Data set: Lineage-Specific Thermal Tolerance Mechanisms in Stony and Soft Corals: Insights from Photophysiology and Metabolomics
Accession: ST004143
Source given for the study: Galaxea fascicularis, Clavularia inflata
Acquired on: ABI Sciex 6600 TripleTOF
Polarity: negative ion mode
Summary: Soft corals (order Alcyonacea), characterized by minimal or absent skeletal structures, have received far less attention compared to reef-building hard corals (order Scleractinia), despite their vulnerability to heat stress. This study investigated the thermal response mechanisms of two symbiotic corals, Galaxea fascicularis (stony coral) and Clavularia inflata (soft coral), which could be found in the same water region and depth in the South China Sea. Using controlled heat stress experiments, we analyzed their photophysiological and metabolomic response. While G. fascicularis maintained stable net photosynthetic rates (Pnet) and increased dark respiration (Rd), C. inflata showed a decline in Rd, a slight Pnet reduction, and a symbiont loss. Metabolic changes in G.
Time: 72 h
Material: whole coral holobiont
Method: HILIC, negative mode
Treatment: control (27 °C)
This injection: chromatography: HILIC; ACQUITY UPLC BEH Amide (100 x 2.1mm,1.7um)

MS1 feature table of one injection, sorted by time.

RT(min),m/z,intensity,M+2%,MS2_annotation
0.64,240.087,7.4e5,-,C11H14NO5-
0.64,475.292,7.3e5,-,
0.64,503.324,5.9e5,-,
0.64,345.243,5.7e5,-,
0.64,757.509,5.0e5,-,
0.64,269.078,4.7e5,-,
0.64,277.217,4.1e5,-,
0.64,537.301,3.7e5,-,
0.64,696.507,3.4e5,-,
0.64,213.076,3.3e5,-,
0.64,299.088,2.6e5,-,
0.64,619.370,2.5e5,-,
0.64,369.129,2.4e5,-,
0.64,307.263,2.4e5,-,
0.64,167.035,2.0e5,-,
0.64,524.186,1.9e5,-,
0.64,268.082,1.9e5,-,
0.64,230.103,1.8e5,-,
0.64,748.524,1.6e5,-,C43H75NO7P-
0.64,855.524,1.5e5,-,
0.64,224.092,1.4e5,-,
0.64,171.041,1.4e5,-,
0.64,812.552,1.3e5,-,
0.64,274.093,1.3e5,-,
0.64,199.061,1.2e5,-,
0.64,853.507,1.2e5,-,
0.64,194.045,1.2e5,-,
0.64,353.098,1.2e5,-,
0.64,935.576,1.1e5,-,
0.64,356.133,1.1e5,-,
0.64,574.212,1.1e5,-,
0.64,385.124,9.7e4,-,
0.64,403.260,8.1e4,-,
0.64,288.108,8.0e4,-,
0.64,563.317,7.6e4,-,
0.64,153.031,7.4e4,-,
0.64,773.512,7.1e4,-,
0.64,237.051,6.7e4,-,
0.64,745.496,6.6e4,-,
0.64,689.366,6.5e4,-,
0.64,379.248,6.2e4,-,
0.64,494.176,4.9e4,-,
0.64,510.172,4.8e4,-,
0.64,383.145,4.6e4,-,
0.64,138.020,4.1e4,-,
0.64,788.295,4.1e4,-,
0.64,248.058,4.0e4,-,
0.65,413.290,1.6e6,-,
0.65,317.212,1.0e6,-,
0.65,335.222,8.3e5,-,
0.65,227.201,7.4e5,-,
0.65,365.268,6.8e5,-,
0.65,283.263,6.7e5,-,
0.65,333.206,5.6e5,-,C20H29O4-
0.65,319.226,5.1e5,-,
0.65,363.253,5.1e5,-,
0.65,315.195,4.6e5,-,
0.65,722.511,4.2e5,21,
0.65,347.258,3.6e5,-,
0.65,750.540,3.5e5,-,C43H77NO7P-
0.65,359.222,2.4e5,-,
0.65,385.258,2.1e5,-,
0.65,343.226,2.1e5,-,
0.65,251.200,2.0e5,-,
0.65,829.508,2.0e5,-,
0.65,341.211,1.6e5,-,
0.65,361.236,1.5e5,-,
0.65,720.495,1.2e5,-,
0.65,321.107,8.1e4,-,
0.67,571.310,1.6e5,-,
0.67,511.289,1.4e5,-,
0.67,509.274,1.4e5,-,
0.67,569.295,1.2e5,-,
0.67,852.609,9.0e4,-,
0.68,826.592,2.7e5,41,C44H82NO7P [M+CH3COO]-
0.68,824.579,1.9e5,-,
0.68,657.496,1.9e5,14,
0.68,854.624,1.2e5,-,
0.68,957.556,5.5e4,24,
0.69,829.581,6.5e4,31,
0.69,858.607,6.0e4,57,
0.69,810.641,4.5e4,-,
0.69,931.541,4.5e4,29,
0.69,832.578,4.4e4,-,
0.70,565.214,9.3e4,8,
0.71,362.135,1.1e5,-,
0.72,294.074,1.0e6,3,
0.74,280.057,8.0e4,-,
0.74,822.528,6.8e4,-,
0.75,242.068,1.8e6,-,
0.75,138.056,3.5e5,-,
0.75,120.009,1.6e5,-,
0.75,166.050,1.4e5,-,C8H8NO3-
0.75,152.035,9.4e4,-,C7H6NO3-
0.75,431.129,9.0e4,5,
0.75,171.065,6.7e4,-,
0.76,212.056,2.4e5,-,C9H10NO5-
0.76,269.078,1.2e5,-,
0.76,278.114,6.9e4,-,
0.76,808.511,6.3e4,-,
0.76,150.056,6.2e4,-,C8H8NO2-
0.76,149.035,6.0e4,-,
0.76,458.140,4.1e4,-,
0.77,209.057,5.4e5,2,
0.77,241.083,1.2e5,-,
0.77,285.072,8.1e4,-,
0.77,660.486,4.6e4,-,
0.77,409.310,4.3e4,-,
0.78,61.989,1.7e5,-,
0.78,228.051,1.3e5,-,
0.78,184.061,1.1e5,-,
0.78,632.454,9.6e4,-,
0.78,406.125,9.0e4,-,
0.78,201.040,5.7e4,-,C8H9O6-
0.79,331.264,4.4e6,6,C22H35O2-
0.79,248.974,1.3e6,-,
0.79,214.072,2.0e5,-,
0.79,215.056,1.2e5,3,C9H11O6-
0.79,265.147,6.8e4,-,C12H25O4S-
0.79,274.092,5.1e4,-,
0.80,305.246,6.6e5,-,
0.80,329.248,6.0e5,-,
0.80,309.279,7.1e4,-,
0.80,311.295,5.8e4,-,
0.80,428.246,4.3e4,-,
0.80,275.075,4.3e4,-,
0.80,129.019,4.0e4,-,
0.81,303.233,5.9e6,-,C20H32O2 [M-H]-
0.81,224.023,5.1e5,-,C6H10NO6S-
0.81,307.263,2.2e5,-,
0.81,259.242,9.0e4,-,
0.81,761.521,4.6e4,-,
0.82,301.217,2.5e6,-,
0.82,281.248,1.2e6,-,
0.82,283.263,9.3e5,-,
0.82,327.232,9.1e5,-,
0.82,279.233,8.4e5,-,
0.82,277.216,3.5e5,-,
0.82,392.145,3.5e5,4,
0.82,283.093,3.4e5,-,
0.82,296.077,7.1e4,-,
0.82,171.041,5.6e4,-,
0.82,267.098,4.5e4,-,
0.83,255.233,4.0e6,-,
0.83,253.217,3.4e6,-,
0.83,275.202,1.1e6,-,
0.83,251.201,2.5e5,-,
0.83,406.261,6.7e4,-,
0.84,227.201,1.5e6,-,
0.84,313.103,6.0e5,3,
0.84,234.124,1.0e5,-,C12H16N3O2-
0.84,249.185,9.1e4,-,
0.85,875.422,4.9e5,61,
0.85,225.186,2.5e5,-,
0.85,873.414,2.4e5,-,
0.86,849.406,6.1e5,57,
0.86,847.397,3.4e5,-,
0.86,276.982,3.0e5,102,
0.86,345.243,2.9e5,-,
0.86,827.420,2.0e5,-,
0.86,825.408,1.4e5,-,
0.86,829.437,1.3e5,-,
0.86,199.170,1.2e5,-,
0.86,831.453,8.2e4,-,
0.86,823.394,6.7e4,-,
0.86,343.226,5.8e4,-,
0.86,273.185,5.1e4,-,
0.86,807.455,4.8e4,-,
0.86,803.429,4.5e4,-,
0.86,291.134,4.2e4,-,
0.86,805.446,4.1e4,-,
0.86,829.502,4.1e4,-,
0.87,341.211,8.6e4,-,
0.89,303.097,5.7e4,-,
0.90,325.201,1.0e5,-,
0.90,591.206,6.6e4,-,
0.91,80.917,1.2e6,-,
0.91,78.919,1.2e6,-,
0.91,413.290,1.1e6,4,
0.91,267.982,3.2e5,-,
0.91,299.088,8.7e4,-,
0.92,317.211,3.7e5,-,
0.92,347.258,2.1e5,-,C22H35O3-
0.92,491.065,1.3e5,106,
0.93,315.195,2.0e5,-,
0.94,229.002,6.6e4,-,C5H9O8S-
0.94,419.255,5.7e4,-,
0.94,393.028,5.3e4,106,
0.95,292.977,2.3e5,103,
0.95,385.258,2.0e5,-,
0.95,411.139,6.6e4,13,
0.95,321.108,5.3e4,-,
0.96,363.253,3.1e5,-,C22H35O4-
0.96,343.227,7.1e4,-,
0.97,391.224,1.2e5,-,
0.97,757.513,8.0e4,14,
0.97,361.237,7.1e4,-,
0.98,269.980,3.1e5,1,
0.99,564.329,1.8e5,-,C27H51NO9P-
1.00,319.228,4.5e5,4,
